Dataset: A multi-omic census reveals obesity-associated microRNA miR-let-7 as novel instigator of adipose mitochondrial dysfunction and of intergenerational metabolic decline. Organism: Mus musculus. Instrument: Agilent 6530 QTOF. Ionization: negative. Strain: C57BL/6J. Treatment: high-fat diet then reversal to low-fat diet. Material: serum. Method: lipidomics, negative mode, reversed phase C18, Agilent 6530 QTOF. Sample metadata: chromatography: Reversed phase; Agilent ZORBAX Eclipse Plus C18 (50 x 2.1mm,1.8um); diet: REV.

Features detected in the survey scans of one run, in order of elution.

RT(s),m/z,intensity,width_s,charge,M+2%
279,558.458,1.7e3,8,-,-
279,353.204,1.6e3,6,-,-
279,1588.117,1.4e3,4,1,-
279,997.556,1.4e3,3,-,-
279,774.551,1.3e3,4,1,-
279,720.519,1.3e3,6,1,49
279,798.539,1.9e3,6,1,-
279,1536.033,1.1e3,3,1,-
280,599.468,1.4e3,4,1,-
280,991.553,1.4e3,9,1,-
280,970.555,2.6e3,8,1,-
280,1021.526,1.6e3,7,1,-
281,454.117,2.3e3,16,-,-
281,1147.524,2.2e3,9,-,-
281,1043.538,3.3e3,8,1,33
281,831.562,1.6e3,8,1,-
282,779.559,1.2e3,9,1,-
282,1065.522,3.3e3,8,1,30
282,983.523,1.6e3,7,1,-
282,1213.561,1.1e3,9,-,-
282,998.568,1.1e3,8,-,-
283,1131.557,3.0e3,10,1,31
283,239.093,2.8e3,8,-,-
284,752.533,2.8e3,10,1,-
284,1148.530,1.6e3,10,-,-
284,751.530,2.2e3,7,-,-
284,777.553,1.9e3,8,1,-
284,997.564,1.5e3,10,-,-
284,288.014,1.3e3,7,-,-
284,945.547,1.2e3,3,-,-
284,632.520,1.2e3,4,-,-
285,711.514,3.3e3,12,1,26
285,979.571,1.3e3,8,-,-
285,810.533,1.3e3,4,-,-
285,282.250,2.4e3,50,-,-
285,325.309,2.1e3,15,1,-
286,873.550,2.8e3,9,1,-
286,944.560,2.8e3,7,-,-
286,978.568,2.2e3,14,-,-
286,874.564,1.9e3,21,-,-
286,1026.563,1.2e3,5,-,-
287,856.574,1.9e3,5,-,-
287,219.008,1.4e3,5,-,-
287,740.528,1.3e3,15,-,-
287,421.218,1.5e3,3,-,-
287,857.566,1.3e3,3,1,-
287,267.231,1.2e3,26,-,-
288,796.553,2.8e3,7,1,-
288,746.575,2.2e3,5,-,-
288,769.547,2.2e3,8,1,-
288,625.481,1.6e3,7,-,-
288,718.546,1.6e3,8,-,-
288,134.044,1.4e3,4,-,-
288,844.564,1.1e3,12,-,-
288,377.094,1.9e3,7,-,-
288,220.081,1.9e3,10,-,-
288,875.564,1.8e3,19,-,-
288,841.561,1.7e3,6,-,-
288,945.566,1.7e3,7,-,-
288,569.456,1.6e3,10,-,-
288,1478.873,1.5e3,6,1,-
288,581.449,1.4e3,4,-,-
288,425.253,1.4e3,7,-,-
288,173.042,1.3e3,5,-,-
288,173.078,1.3e3,5,-,-
288,793.534,1.2e3,7,-,-
288,186.111,1.1e3,12,-,-
288,297.239,1.1e3,6,-,-
289,155.001,3.4e3,12,-,-
289,276.992,3.2e3,9,-,-
289,387.216,2.9e3,6,-,-
289,363.249,2.5e3,14,-,-
289,503.370,2.5e3,7,-,-
289,381.229,2.3e3,7,-,-
289,113.988,2.1e3,12,-,-
289,475.209,2.1e3,26,-,-
289,335.217,1.9e3,96,-,-
289,212.096,1.8e3,10,-,-
289,130.943,1.7e3,8,-,-
289,574.445,1.6e3,9,-,-
289,709.511,1.5e3,5,1,-
289,583.383,1.4e3,6,-,-
289,115.028,1.3e3,8,-,-
289,221.004,1.2e3,5,-,-
289,100.039,1.1e3,9,-,-
289,545.014,3.1e3,11,-,-
289,374.991,3.1e3,11,-,-
289,297.081,3.0e3,3,-,-
289,135.029,2.5e3,10,-,-
289,335.036,2.5e3,5,-,-
289,627.016,2.4e3,8,-,-
289,139.006,2.3e3,7,-,-
289,209.004,2.3e3,19,-,-
289,378.100,2.2e3,7,-,-
289,118.968,2.1e3,5,-,-
289,466.308,1.9e3,14,-,-
289,105.016,1.9e3,8,-,-
289,485.276,1.8e3,7,-,-
289,361.129,1.7e3,7,-,-
289,101.932,1.7e3,9,-,-
